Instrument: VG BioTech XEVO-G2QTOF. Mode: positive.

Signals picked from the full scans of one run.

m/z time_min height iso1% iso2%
495.230 2.70 4.2e2 - -
707.184 2.70 3.6e2 - -
517.138 2.70 3.1e2 - -
460.166 2.70 3.0e2 - -
157.048 2.70 1.8e2 - -
747.291 2.70 1.4e2 - -
747.148 2.70 1.3e2 - -
478.170 2.72 8.1e2 - -
460.162 2.72 6.8e2 - -
354.095 2.72 3.6e2 - -
461.201 2.72 3.4e2 - -
207.104 2.72 3.4e2 - -
472.247 2.72 3.0e2 - -
498.005 2.72 1.5e2 - -
486.231 2.72 1.4e2 - -
403.155 2.72 1.4e2 - -
573.189 2.72 1.4e2 - -
132.044 2.75 8.2e2 - -
460.154 2.75 3.4e2 - -
461.187 2.75 2.6e2 - -
502.250 2.76 2.7e2 - -
196.098 2.76 2.6e2 - -
526.231 2.79 6.3e2 - -
175.088 2.79 1.3e2 - -
258.006 2.81 1.8e2 - -
121.061 2.81 1.3e2 - -
612.235 2.83 2.4e2 - -
506.209 2.83 2.4e2 - -
691.186 2.83 2.1e2 - -
106.074 2.83 1.9e2 - -
130.008 2.83 1.9e2 - -
158.080 2.85 3.0e2 - -
179.035 2.85 3.0e2 - -
461.190 2.88 5.3e2 - -
207.100 2.88 4.1e2 - -
181.083 2.88 2.7e2 - -
556.275 2.90 2.0e2 - -
454.642 2.90 1.7e2 - -
102.013 2.90 1.2e2 - -
518.256 2.92 2.3e2 - -
